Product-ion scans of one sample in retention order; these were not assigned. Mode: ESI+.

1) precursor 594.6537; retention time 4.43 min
DOMINANT (30-100%): 110.0699	129.1020	130.0627	130.0845	159.0918	164.1194	166.0591	204.1337	237.1356	240.1278	251.1503	268.1629	390.2145
INTERMEDIATE (5-30%): 136.0730	147.1126	186.1269	209.1368	213.0914	216.0992	220.1081	221.1078	223.1512	312.1627	342.1917	348.1559	350.2237	358.2281	388.2365	400.2137	401.2153	401.2466	433.7416	469.7425	518.7672	561.9793	566.2913

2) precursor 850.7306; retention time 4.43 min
DOMINANT (30-100%): 120.0806	129.1013	136.0737	147.1136	159.0895	227.0984	258.1455	263.0999	276.1537	376.1515	712.3312	719.3560	845.0599	850.7325
INTERMEDIATE (5-30%): 130.0852	155.0810	171.1183	251.1358	298.1538	315.1753	317.1505	359.1949	407.1981	439.2315	492.2437	535.2070	682.3642	692.3972	744.3278	761.8702	780.3840	802.3391	813.0394	818.3632	844.7310	845.7388

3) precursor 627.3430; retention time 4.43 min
DOMINANT (30-100%): 110.0687	115.0860	120.0785	129.1009	146.0606	147.0755	171.1114	173.1283	183.1144	187.1409	201.1214	212.1022	213.0908	244.1339	297.1888	298.1938	325.1859	400.1367	410.2771	438.2687	624.0342
INTERMEDIATE (5-30%): 136.0737	141.1000	175.1179	197.1241	198.1278	225.1194	255.1495	284.1965	325.1494	358.1577	468.2059	479.2778	551.3563	585.3451	625.0415

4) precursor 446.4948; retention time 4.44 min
DOMINANT (30-100%): 110.0702	129.1010	159.0896	166.0621	204.1303	237.1360
INTERMEDIATE (5-30%): 130.0674	132.0777	136.0802	141.1009	142.0627	147.1132	160.0955	162.1211	164.1143	170.0612	171.0770	186.1198	187.0939	188.1464	201.0856	209.1395	216.1351	218.0844	220.1105	223.1525	259.1372	268.0779	271.0597	288.1228	345.1942	350.2185	390.2148	417.1556	424.7135	433.7167

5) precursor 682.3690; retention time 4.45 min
DOMINANT (30-100%): 129.1028	173.1270	201.1221	622.0269
INTERMEDIATE (5-30%): 102.0537	120.0798	136.0772	143.1138	147.1113	157.1000	171.1482	174.1288	185.0905	186.1199	187.1058	197.1278	199.1458	215.0965	226.1203	228.1301	229.1172	230.1203	240.1294	243.1372	259.0941	286.1440	297.1556	306.1469	312.1573	325.1897	358.1601	359.1679	389.2444	397.2080	499.2841	521.2383

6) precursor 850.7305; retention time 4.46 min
DOMINANT (30-100%): 120.0798	129.1018	130.0671	136.0756	147.1106	263.1036	276.1501	316.1514	387.1877	486.2538	512.2542	745.3637	850.7284
INTERMEDIATE (5-30%): 173.0529	175.1208	189.0894	195.1109	229.1595	240.1356	261.1234	262.1111	278.1150	287.1320	298.1427	312.1736	359.2020	370.1307	375.1674	421.1675	487.3019	725.6802	725.6898	784.2863	813.0463	824.3955	848.9007

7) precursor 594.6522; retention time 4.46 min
DOMINANT (30-100%): 110.0707	129.1024	130.0612	136.0744	159.0913	197.1225	201.1217	204.1335	209.1394	237.1333
INTERMEDIATE (5-30%): 115.0838	120.0799	127.0848	147.1143	166.0607	171.1135	183.1460	199.1065	202.1271	219.1198	220.1093	239.1018	244.1651	254.1493	268.1594	301.1219	309.1724	341.1543	342.1313	345.1766	390.2189	401.2206	409.1805	423.2160	530.2468	561.9501

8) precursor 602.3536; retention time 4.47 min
DOMINANT (30-100%): 110.0737	120.0833	126.0546	129.1024	130.0482	130.0693	157.1333	159.0979	171.1098	183.1491	201.1228	211.1458	216.1396	229.1167	233.1305	242.1498	300.1587	371.1979	393.2135	395.2470	408.2108	489.2696	490.2640	549.2700	602.3511
INTERMEDIATE (5-30%): 130.1049	159.0724	171.0789	240.1306	241.1448	261.1248	313.1581	392.2171	427.2210	474.5361	578.7706

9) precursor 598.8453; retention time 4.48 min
DOMINANT (30-100%): 136.0717	157.1330	185.1270	242.1503	342.1286
INTERMEDIATE (5-30%): 101.0728	110.0718	129.1028	147.1127	158.1378	183.1485	185.0896	186.1297	187.0734	187.1421	195.0833	198.0902	199.1073	201.1192	215.1342	227.1007	228.1045	229.1164	243.1590	257.1613	258.1433	275.1699	300.1577	327.2345	360.1782	388.2517	421.7348	427.2186	455.2112	489.2710	540.2937

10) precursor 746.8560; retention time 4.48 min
DOMINANT (30-100%): 201.1221	229.1175	300.1544	371.1909	484.2732
INTERMEDIATE (5-30%): 120.0866	129.1022	157.1331	184.1536	185.1276	201.0828	202.1246	211.1117	213.1633	242.1493	244.1115	256.1280	256.1651	260.1016	284.1273	284.1548	284.1947	301.1592	343.1853	355.2448	357.1762	372.1949	399.2279	413.2447	456.2812	457.2804	485.2768	518.7943	520.2822	583.3408	696.2717

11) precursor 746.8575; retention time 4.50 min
DOMINANT (30-100%): 201.1219	229.1174	300.1537	371.1918
INTERMEDIATE (5-30%): 111.0727	129.1010	141.0994	143.0766	157.1324	159.0932	181.0566	183.1129	185.1286	195.1053	202.1255	207.1104	208.0796	213.1543	250.1219	256.1646	261.0908	284.1605	301.1581	342.1955	369.2046	372.1920	379.1353	438.1797	484.2780	493.2022	525.2130	583.3384	614.3291	633.3041	696.2743	707.3587

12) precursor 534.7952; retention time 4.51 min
DOMINANT (30-100%): 110.0703	129.1017	157.1308	168.1051	181.0626	185.1304	195.0844	217.1331	226.0813	245.1302	261.1555	292.1398	293.1417	372.1921	374.1774	377.2223	405.2261	486.2239	503.2554
INTERMEDIATE (5-30%): 159.0769	186.1262	187.1061	187.1440	196.0839	204.1390	213.0856	223.1567	225.0954	243.1079	251.1518	258.1561	389.2202	469.2001	490.7711	504.2603	513.2516

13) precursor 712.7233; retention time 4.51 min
DOMINANT (30-100%): 101.0683	110.0704	129.1016	157.1316	173.1282	201.1207	207.1159	261.1526	292.1392	308.1604	405.2231	437.6964	486.2231	560.8094
INTERMEDIATE (5-30%): 120.0784	130.0841	175.1198	195.0848	199.1769	215.1371	217.1333	223.1588	226.1207	227.1017	229.1153	243.1151	244.1661	336.1665	344.1418	372.1805	374.1729	415.1731	428.2813	538.2937	551.8018	651.0077

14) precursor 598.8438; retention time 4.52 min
DOMINANT (30-100%): 129.1022	136.0776	155.0844	157.1341	183.1508	185.1264	215.1360	242.1494	342.1265	421.7311	427.2158	455.2068	568.2929
INTERMEDIATE (5-30%): 102.0519	110.0730	147.0750	159.0889	171.1140	193.0619	199.1108	199.1776	201.1219	227.1005	228.1025	229.1548	234.1254	240.1259	245.0738	256.1339	269.1262	290.1514	327.2404	328.1853	345.1378	383.1973	456.2053

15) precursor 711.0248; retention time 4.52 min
DOMINANT (30-100%): 110.0717	129.1014	157.1356	169.0948	173.1280	197.1315	201.1223	204.1340	226.0778	240.1333	405.2269
INTERMEDIATE (5-30%): 120.0809	128.1098	155.0783	157.0983	167.0779	169.1366	187.1068	211.1467	216.0942	217.0856	229.1598	254.1507	309.1594	351.1923	372.1918	389.2268	390.2025	454.2637	503.2530	504.2593	546.8077	603.3468	641.9660	651.3557	673.8121

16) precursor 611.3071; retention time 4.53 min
DOMINANT (30-100%): 129.1012	136.0736	173.1282
INTERMEDIATE (5-30%): 102.0531	110.0699	120.0801	128.1067	130.0919	137.0790	147.1127	155.1139	159.0787	169.1328	174.1294	195.1192	199.1095	201.1233	212.1502	217.0843	226.1123	226.1580	240.1309	244.0930	244.1682	249.1521	258.1589	260.1935	262.1210	294.1383	297.1583	346.1293	359.1194	371.2074	392.1483	443.2129	512.2693

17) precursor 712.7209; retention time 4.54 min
DOMINANT (30-100%): 102.0544	110.0698	129.0997	136.0737	147.1136	155.0772	157.1336	169.1349	173.1271	185.1258	187.1073	201.1235	213.0898	240.1355	251.1440	325.1661	374.1715	395.1791	405.2311	442.2355	448.2659	504.2701	510.2699	617.3618	651.0259
INTERMEDIATE (5-30%): 104.0464	138.0665	175.1263	229.1181	238.1655	259.1469	261.1527	518.3015	560.8066	587.8311	638.8715

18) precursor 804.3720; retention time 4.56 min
DOMINANT (30-100%): 344.1443	415.1824	486.2168	599.3029
INTERMEDIATE (5-30%): 129.0995	143.0803	157.1338	173.1271	185.0572	185.1301	213.0832	229.1215	231.0586	250.1236	256.1645	258.1119	284.1994	300.1560	316.1497	328.1497	345.1486	370.1606	373.1337	381.1580	416.1883	438.1805	458.2249	468.2059	487.2202	571.3085	582.2394	583.2400	600.3015	696.2820	698.3707	699.3730

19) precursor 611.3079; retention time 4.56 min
DOMINANT (30-100%): 120.0782	129.1021	136.0744	173.1271	201.1264
INTERMEDIATE (5-30%): 102.0540	104.0528	110.0685	128.1036	147.0413	147.1114	159.0901	169.0956	174.1287	175.1165	189.0852	199.0694	200.1349	209.0871	215.1340	217.1019	221.0925	227.1662	229.1223	240.1323	242.1859	244.1670	260.1950	294.1818	368.1845	374.1271	415.2108	439.2451	462.2218	464.7331	487.2978

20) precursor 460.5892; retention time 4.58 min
DOMINANT (30-100%): 120.0802	129.1021	207.1117	244.1297	244.1651
INTERMEDIATE (5-30%): 102.0518	110.0721	121.0826	130.0872	130.1045	144.0796	147.1123	159.1123	162.0898	187.1059	191.1172	197.1299	208.1126	209.0931	215.1395	217.0943	217.1421	219.1116	226.1180	226.1536	233.1659	235.1076	249.1230	261.1617	277.1167	297.1565	315.1642	334.1376	364.1510	390.2067	414.2340

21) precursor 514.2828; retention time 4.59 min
DOMINANT (30-100%): 129.1016	143.0800	185.0912	201.1223	213.0869	229.1181	244.1651	301.1873
INTERMEDIATE (5-30%): 104.0518	127.0866	130.1072	139.0888	155.0803	173.1278	183.1132	191.0850	202.1264	210.1167	214.0929	228.1328	242.2024	267.1566	271.0604	278.1844	298.1783	326.1380	326.1715	343.1602	344.1436	429.2787	430.2837	441.1988	442.1960	456.2474	457.2207	462.2635

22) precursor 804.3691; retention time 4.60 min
DOMINANT (30-100%): 110.0710	129.0981	136.0755	143.0782	159.0742	185.1290	328.1497	344.1472	371.1915	373.1326	415.1805	486.2158	487.2120	599.2998
INTERMEDIATE (5-30%): 127.0860	143.1156	147.1169	157.1307	199.1055	213.0904	227.1012	230.1149	231.0583	244.1633	257.1729	259.0939	268.1203	300.1500	398.1964	497.1861	540.2355	554.2673	570.2951	633.8369	698.3585	736.8214

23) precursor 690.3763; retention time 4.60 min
DOMINANT (30-100%): 120.0802	129.1004	159.1122	187.1050	207.1128	211.1414	235.1108	244.1271	244.1676	277.1163	316.1598	334.1391	425.2196	462.2381	597.3273	622.0398
INTERMEDIATE (5-30%): 147.1124	175.1187	214.1570	226.1167	233.1422	234.1604	261.1623	271.0599	343.2300	407.2085	463.2248	468.2578	473.2422	477.2294	533.2970	561.2975	562.3179	658.4059	674.3840	675.3901

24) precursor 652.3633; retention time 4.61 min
DOMINANT (30-100%): 185.1632	199.1080	213.1591	227.1025	288.1988	495.7638	496.2647
INTERMEDIATE (5-30%): 115.0839	120.0790	136.0739	143.1211	155.0822	158.0878	171.1121	175.1183	181.0976	187.1424	200.1098	213.0840	215.1388	243.1363	289.2082	310.1370	314.2051	328.1562	340.1874	364.1408	471.2536	488.2832	497.2599	503.2540	546.2887	546.7919	547.2938	593.8240	643.3596

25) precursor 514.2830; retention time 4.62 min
DOMINANT (30-100%): 120.0798	129.1015	143.0819	173.1282	200.1360	201.1234	213.0864	301.1907	441.1965
INTERMEDIATE (5-30%): 104.0524	110.0690	116.0737	141.0999	156.1025	159.0925	175.1181	183.1111	185.0891	191.0834	207.1125	215.1302	226.1533	229.1154	244.1654	254.1507	283.1754	302.1208	309.1910	326.1715	343.1613	344.1412	356.2383	367.2112	403.9015	429.2149	429.2823

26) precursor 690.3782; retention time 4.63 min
DOMINANT (30-100%): 127.0883	129.1017	183.1496	215.1413	235.1065	244.1629	328.1537	602.0247	690.3817
INTERMEDIATE (5-30%): 110.0701	120.0799	129.0622	136.0701	155.0822	157.1325	159.0944	187.1071	195.1124	201.1235	207.1082	216.0977	230.0837	240.1351	243.1359	245.1673	277.1152	325.1502	336.1564	342.1280	360.1539	427.1656	428.2341	462.2383	468.2620	471.3347	683.6689

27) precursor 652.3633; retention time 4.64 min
DOMINANT (30-100%): 185.1640	213.1594	227.1028	288.2023	495.7656
INTERMEDIATE (5-30%): 120.0791	127.0841	129.0997	136.0753	155.0797	156.1113	157.1318	173.1259	175.1180	199.1063	201.1244	215.1390	228.1059	233.1671	243.1308	271.1783	314.2049	328.1585	340.1928	341.1865	364.1589	417.2402	488.2835	489.2965	496.2708	503.2457	537.2831	546.2900	546.7837	547.2687	643.3685

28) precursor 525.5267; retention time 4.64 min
DOMINANT (30-100%): 110.0695	120.0794	129.1021	207.1132	226.1182	244.1285	277.1190
INTERMEDIATE (5-30%): 129.0655	130.1033	132.0836	147.1139	155.1188	156.0963	159.1095	162.0913	166.0881	167.0797	171.1099	173.0929	189.1039	201.0869	201.1227	204.1338	208.1148	212.0979	219.1110	226.1572	235.1064	243.1425	249.1291	265.1710	354.1762	364.1518	373.1601	459.2637	481.7464

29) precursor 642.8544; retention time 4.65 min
DOMINANT (30-100%): 101.0701	120.0824	129.1013	136.0743	157.1317	159.0905	173.1279	175.1153	185.1236	186.1236	201.1224	229.0816	245.0743	283.1383	330.1250	358.1195	365.1785	416.2842	428.1791	467.9403
INTERMEDIATE (5-30%): 110.0700	112.0846	130.1023	145.0593	197.1574	200.1041	215.1409	217.0822	302.1817	330.1692	334.6606	384.2185	385.2205	435.2246	439.1659	471.2068

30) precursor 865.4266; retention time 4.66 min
DOMINANT (30-100%): 263.1021	300.1541	334.1361	344.1450	385.2479	510.2510	562.2372	633.2821	746.3639	865.4390
INTERMEDIATE (5-30%): 115.0838	138.0555	157.1337	185.1276	187.0999	201.1228	216.0914	219.1124	229.1156	235.1175	241.1787	245.1720	264.1009	274.1269	342.1956	413.2536	457.2100	493.2552	502.2420	518.2473	543.2600	563.2432	631.3401	657.3171	815.7574	818.8013

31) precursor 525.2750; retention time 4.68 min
DOMINANT (30-100%): 110.0706	120.0796	129.1012	169.0948	199.0698	201.1226	207.1129
INTERMEDIATE (5-30%): 104.0520	130.0843	130.1060	136.0770	147.1094	159.0888	159.1095	171.0715	171.1130	175.1159	181.0598	183.1465	187.1030	189.0608	203.1091	204.1356	208.1216	209.0862	233.0928	240.1336	261.0854	272.1752	278.1525	279.1048	313.1544	320.1075	371.1727	401.1802	521.2222

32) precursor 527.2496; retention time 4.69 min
DOMINANT (30-100%): 102.0527	110.0713	120.0809	129.0663	129.1017	136.0747	143.1167	173.1265	187.1097	189.0682	216.1024	226.1555	231.1090	235.1049	423.2424
INTERMEDIATE (5-30%): 152.1383	158.0981	167.1161	170.0570	171.0774	181.0587	186.1245	190.0836	199.1761	201.1235	203.1174	234.1259	240.1325	242.1334	250.1229	260.1539	278.1533	372.1168	439.2192	472.1678	491.2584

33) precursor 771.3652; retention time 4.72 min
DOMINANT (30-100%): 120.0784	155.0809	199.1809	302.1494	652.3017	658.2805	658.7813
INTERMEDIATE (5-30%): 101.0688	110.0686	127.0871	129.1000	136.0754	141.0989	175.1180	199.0734	217.0863	227.1742	235.0573	251.1198	274.1527	276.1642	303.1496	304.1569	327.1656	369.2064	423.2316	424.2341	429.2334	433.1900	595.2809	635.3348	653.2985	659.2816	659.7881	714.8236	715.3209

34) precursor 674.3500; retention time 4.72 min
DOMINANT (30-100%): 120.0790	129.1023	141.1040	143.1167	155.0786	171.1094	228.1312	229.1542	235.1071	244.1665	286.1494	423.2573	440.2448	450.2124	552.9628	580.3514
INTERMEDIATE (5-30%): 110.0670	126.0530	127.0892	136.0731	159.0897	173.0919	177.1036	186.1221	187.0735	189.0880	201.1241	214.1570	217.1000	300.1555	326.2122	452.1835	562.1956	579.3658	589.3116	594.3137

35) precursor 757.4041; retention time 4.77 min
DOMINANT (30-100%): 289.0847	346.1052	459.1879
INTERMEDIATE (5-30%): 110.0672	120.0777	129.1006	143.1145	146.0613	169.1328	173.0557	174.0582	175.1169	213.0848	214.0840	215.1411	240.1361	258.1438	286.1391	290.0896	291.0921	326.1650	347.1068	397.2078	431.1962	460.1871	461.2833	478.7786	479.2808	528.3036	558.2552	560.3467	561.3609	631.3879	671.3636	744.4814	757.4055

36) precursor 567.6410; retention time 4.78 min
DOMINANT (30-100%): 120.0804	129.1016	136.0730	143.1189	147.1132	201.1220	231.1049	243.0984	245.1282
INTERMEDIATE (5-30%): 110.0686	130.1057	169.1389	175.1176	183.1136	183.1472	187.1053	216.0897	225.1700	228.1303	229.1142	241.0854	271.1064	298.1714	314.1696	315.1635	324.1146	335.1889	339.1890	342.1225	345.1693	372.2013	467.2205	488.2482	494.2462	506.2808	524.2903

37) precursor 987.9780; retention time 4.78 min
DOMINANT (30-100%): 173.1288	201.1194	272.1695	314.2085	358.2002	399.1931	531.2759	646.2922	731.3586	987.9812
INTERMEDIATE (5-30%): 120.0786	172.0869	197.1248	216.0923	217.0777	226.1208	259.0970	312.1572	330.1621	364.1591	377.1477	387.0836	403.2121	418.1518	460.2374	471.2197	487.2074	597.2914	660.2805	744.9200	759.3635	784.8775	799.3979	831.8984	872.3912	878.3958

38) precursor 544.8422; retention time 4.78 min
DOMINANT (30-100%): 115.0845	120.0774	129.1025	136.0757	159.0918	173.1270	185.0916	185.1649	207.1124	213.1517	292.1603	452.8028	500.3462	544.8459
INTERMEDIATE (5-30%): 130.0611	137.0775	141.0983	143.1133	171.1165	175.1209	183.1425	201.1199	211.1481	237.1293	266.1556	271.1736	277.1128	286.1442	288.6889	293.1710	298.1675	384.2501	440.2242	441.2183	501.3542	536.9147

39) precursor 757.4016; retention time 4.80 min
DOMINANT (30-100%): 129.1010	174.0565	289.0828	346.1060	459.1892	757.4011
INTERMEDIATE (5-30%): 120.0805	143.1137	169.0937	171.1107	175.0577	175.1199	185.0938	186.1211	213.0885	240.1317	258.1418	286.1395	326.1705	329.1812	347.1097	395.1894	397.2108	413.1765	431.1899	460.1981	461.1930	461.2848	478.7746	479.2829	528.3040	558.2628	560.3479	613.3680	631.3929	744.4678

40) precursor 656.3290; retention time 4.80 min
DOMINANT (30-100%): 102.0542	120.0784	129.1020	174.0577	201.1230	244.1643	249.1241	303.1022
INTERMEDIATE (5-30%): 104.0522	143.0791	146.0630	147.0708	147.1114	155.0807	157.1325	171.1174	173.1272	185.1251	211.1420	214.1160	215.1420	216.0957	217.1362	226.1544	229.1203	231.1138	245.1679	263.1030	284.1229	370.2079	374.1314	392.1492	416.2128	477.2324	493.7638	539.2866

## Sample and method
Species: Mus musculus
MS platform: maXis
Preparation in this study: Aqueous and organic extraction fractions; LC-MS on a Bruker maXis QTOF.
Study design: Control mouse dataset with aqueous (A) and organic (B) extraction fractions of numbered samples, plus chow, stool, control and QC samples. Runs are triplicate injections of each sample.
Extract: aqueous
Data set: Mouse dataset
